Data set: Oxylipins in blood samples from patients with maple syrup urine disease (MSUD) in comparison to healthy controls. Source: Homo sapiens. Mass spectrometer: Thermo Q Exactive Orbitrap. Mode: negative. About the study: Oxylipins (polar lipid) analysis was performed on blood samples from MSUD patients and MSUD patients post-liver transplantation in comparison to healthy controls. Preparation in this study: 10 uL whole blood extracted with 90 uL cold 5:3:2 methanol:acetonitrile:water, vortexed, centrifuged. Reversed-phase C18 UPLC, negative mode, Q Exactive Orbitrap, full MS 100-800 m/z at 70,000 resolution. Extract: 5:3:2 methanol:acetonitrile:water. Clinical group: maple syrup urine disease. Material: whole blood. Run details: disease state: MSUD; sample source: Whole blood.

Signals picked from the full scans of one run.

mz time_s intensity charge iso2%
548.297 330 5.1e5 1 -
295.228 330 4.8e5 1 -
708.409 330 4.2e5 1 -
694.430 330 2.7e5 1 -
616.285 330 6.1e4 - -
457.317 330 5.7e4 - -
400.289 330 5.4e4 - -
356.227 330 5.4e4 - -
738.420 331 2.0e5 1 -
696.409 331 7.0e4 - -
565.447 331 6.2e4 - -
395.247 331 5.4e4 - -
610.336 332 3.5e5 1 -
718.430 332 1.4e5 1 28
443.317 332 1.4e5 1 -
596.321 332 7.7e4 - -
787.424 332 5.3e4 - -
785.410 332 8.5e4 - -
725.409 332 5.7e4 - -
646.409 332 2.0e5 1 -
765.382 332 9.1e4 1 -
634.409 332 5.5e4 - -
393.241 333 3.3e5 1 -
506.325 333 4.3e5 1 -
638.367 333 2.3e5 1 -
644.393 333 1.4e5 - -
368.263 333 1.3e5 - -
489.278 333 7.9e4 - -
267.233 333 5.4e4 - -
634.336 333 2.5e5 - -
628.398 333 9.6e4 - -
177.859 334 9.5e4 - -
212.849 334 8.0e4 - -
182.861 334 5.6e4 - -
134.893 334 5.2e5 - -
607.474 334 4.0e5 1 14
349.239 334 2.9e5 1 -
656.341 334 2.1e5 1 -
136.890 334 1.9e5 - -
660.352 334 1.9e5 1 -
180.859 334 1.5e5 - -
178.858 334 1.1e5 - -
339.210 334 1.0e5 - -
174.860 334 9.6e4 - -
732.444 334 8.4e4 - -
176.858 334 7.2e4 - -
209.849 334 6.2e4 - -
135.893 334 6.1e4 - -
766.450 334 5.7e4 - -
708.446 334 4.6e5 1 11
788.508 334 1.9e5 - -
692.378 334 1.2e5 - -
656.393 334 1.2e5 1 -
588.331 334 1.1e5 - -
491.375 334 1.0e5 1 -
685.357 334 1.0e5 - -
764.436 334 6.8e4 - -
741.382 334 6.1e4 - -
629.455 334 6.0e4 - -
645.397 334 5.6e4 - -
493.294 334 5.2e4 - -
573.452 335 3.6e5 1 -
650.404 335 2.3e5 1 -
152.995 335 2.2e5 - -
644.318 335 1.9e5 1 -
736.405 335 1.5e5 1 -
589.285 335 1.0e5 2 -
630.303 335 5.3e4 - -
546.281 335 4.3e5 1 -
680.378 335 4.1e5 1 -
564.334 335 1.5e5 - -
131.076 335 1.3e5 - -
421.332 335 1.3e5 - -
686.366 335 1.1e5 - -
770.389 335 1.1e5 - -
597.365 335 9.0e4 - -
535.305 335 8.2e4 - -
624.225 335 7.5e4 - -
244.985 335 7.0e4 - -
200.858 335 6.9e4 - -
654.362 335 6.5e4 - -
779.455 335 5.6e4 - -
632.358 335 5.2e4 - -
437.267 335 4.8e5 1 -
606.378 335 4.0e5 1 -
626.383 335 3.1e5 1 -
591.463 335 1.4e5 1 -
612.332 335 7.3e4 - -
507.313 335 6.5e4 - -
206.850 335 6.3e4 - -
463.343 336 4.2e5 1 -
747.530 336 1.7e5 1 -
683.339 336 1.5e5 1 -
670.410 336 1.1e5 1 -
538.315 336 1.0e5 - -
582.294 336 5.3e4 - -
563.335 336 2.8e5 - -
778.451 336 1.3e5 - -
789.512 336 9.9e4 - -
636.352 337 4.7e5 1 -
786.493 337 3.1e5 1 -
744.410 337 2.5e5 1 -
630.378 337 2.5e5 1 -
715.368 337 2.4e5 - -
640.398 337 2.4e5 1 -
746.425 337 2.3e5 1 -
548.336 337 1.9e5 1 -
552.367 337 1.3e5 1 -
734.461 337 1.1e5 1 -
723.372 337 9.5e4 1 -
401.290 337 5.7e4 - -
757.414 337 3.2e5 1 13
479.283 337 1.7e5 1 -
347.220 337 1.6e5 1 -
668.342 337 1.3e5 1 -
419.257 337 9.2e4 - -
581.789 337 6.7e4 - -
179.859 337 6.0e4 - -
755.399 337 5.6e4 1 -
750.420 337 5.5e4 - -
559.473 337 5.0e5 1 7
414.301 337 3.7e5 1 -
635.340 337 8.9e4 - -
280.220 337 6.4e4 - -
662.367 338 1.0e5 1 -
652.398 338 9.6e4 1 -
437.290 338 6.1e4 - -
678.435 338 6.3e4 1 -
682.358 338 4.3e5 1 9
285.244 338 1.5e5 - -
421.273 338 1.5e5 1 -
550.315 338 1.4e5 1 -
793.415 338 1.3e5 1 -
694.394 338 1.3e5 1 -
794.498 338 1.3e5 1 -
581.288 338 7.3e4 - -
667.356 338 6.8e4 - -
684.425 338 5.7e4 1 -
473.283 339 3.5e5 1 -
700.384 339 3.1e5 1 -
465.359 339 1.9e5 1 -
580.362 339 1.6e5 1 -
620.393 339 9.3e4 1 -
749.388 339 9.0e4 1 -
652.422 339 5.6e4 - -
399.269 339 1.1e5 - -
582.378 339 6.0e4 - -
710.425 340 2.5e5 1 13
622.409 340 1.4e5 1 -
652.345 340 1.2e5 1 -
686.368 340 9.3e4 1 -
648.388 340 7.2e4 1 -
784.477 340 2.9e5 1 -
299.259 340 2.7e5 1 -
349.260 340 1.1e5 - -
576.367 340 5.4e4 1 -
283.228 341 1.3e5 1 -
451.343 341 9.8e4 1 -
590.347 341 8.2e4 1 -
721.466 341 5.9e4 - -
604.362 341 5.3e5 1 -
739.368 341 3.6e5 1 10
676.383 341 1.4e5 1 -
634.409 341 9.7e4 1 -
564.368 341 8.2e4 1 -
390.268 341 7.6e4 1 -
356.263 341 7.0e4 - -
608.394 341 6.7e4 1 -
551.299 341 5.5e4 1 -
490.330 342 8.1e4 - -
466.331 342 3.2e5 1 -
648.352 343 4.5e5 1 -
664.383 343 4.0e5 1 5
688.383 343 3.3e5 1 -
493.390 343 2.6e5 1 -
447.349 343 2.4e5 1 -
443.295 343 1.8e5 1 -
768.482 343 1.8e5 1 -
614.383 343 1.8e5 1 -
519.406 343 1.4e5 1 -
567.463 343 1.4e5 - -
725.388 343 1.4e5 1 -
588.367 343 1.1e5 1 -
393.301 343 1.1e5 1 -
433.333 343 1.0e5 - -
413.291 343 1.0e5 - -
511.400 343 9.7e4 1 -
618.378 343 9.7e4 1 -
654.414 343 9.4e4 1 -
479.374 343 9.1e4 1 -
745.504 343 7.5e4 - -
423.348 343 6.9e4 1 -
525.380 343 6.5e4 - -
341.270 343 6.5e4 - -
650.440 343 5.8e4 2 -
724.441 343 5.4e4 - -
693.997 343 5.2e4 - -
772.513 343 2.4e5 1 12
746.498 343 1.9e5 1 13
670.410 343 6.9e4 1 -
628.399 343 6.6e4 1 -
679.366 343 5.2e4 - -
407.317 344 2.6e5 1 -
632.394 344 1.4e5 1 -
701.387 344 1.2e5 1 -
313.239 344 7.4e4 1 -
435.348 344 5.2e4 1 -
449.364 345 1.1e5 1 -
473.364 345 9.0e4 1 -
414.302 345 6.2e4 1 -
690.397 345 5.3e4 1 -
299.259 346 3.1e5 1 -
744.482 346 9.9e4 1 -
770.498 346 2.1e5 1 -
301.238 346 1.1e5 1 -
511.473 346 9.4e4 - -
678.399 346 9.2e4 - -
535.304 346 6.8e4 1 -
796.514 347 1.9e5 1 -
425.364 347 1.4e5 1 -
437.267 347 1.3e5 1 -
537.489 347 1.3e5 1 -
714.399 347 8.2e4 1 -
573.453 347 5.8e4 1 -
389.291 347 5.2e5 1 4
563.504 347 1.6e5 1 -
327.254 347 1.4e5 1 -
798.529 347 1.3e5 1 -
521.421 348 8.4e4 1 -
495.406 348 1.1e5 1 -
307.264 349 2.6e5 1 2
297.243 349 2.4e5 1 2
754.503 349 1.0e5 1 -
780.519 349 7.4e4 1 -
756.518 349 5.4e4 1 -
269.249 350 1.9e5 1 -
575.468 350 1.1e5 1 -
549.453 350 6.2e4 1 -
782.534 351 8.2e4 1 17
391.307 352 2.4e5 1 4
309.280 352 1.8e5 1 2
557.458 353 1.5e5 1 -
577.484 353 5.3e4 1 -
745.551 354 2.4e5 1 -
719.535 354 2.2e5 1 10
762.508 355 7.3e4 1 -
747.566 357 9.0e4 1 11
738.509 357 7.3e4 1 -
365.343 359 5.4e4 1 -
716.524 359 9.7e4 1 10
742.540 359 5.7e4 1 -
750.545 360 1.1e5 1 17
115.919 366 1.1e5 - -
115.919 370 1.0e5 - -
719.466 373 6.0e4 1 -
695.466 374 3.1e5 1 -
721.482 374 1.0e5 1 -
697.482 375 2.4e5 1 -
116.927 375 7.3e4 - -
723.497 377 2.0e5 1 -
699.497 378 2.8e5 1 -
115.919 378 1.3e5 - -
116.927 378 8.4e4 - -
782.498 379 1.2e5 1 -
784.513 380 5.4e4 1 -
701.513 382 7.6e4 1 11
786.530 385 2.1e5 1 -
116.927 388 8.3e4 - -
788.545 390 3.6e5 1 13
115.919 391 1.5e5 - -
115.919 393 1.7e5 - -
115.919 399 1.9e5 - -
115.919 403 1.8e5 - -
115.919 419 2.1e5 - -
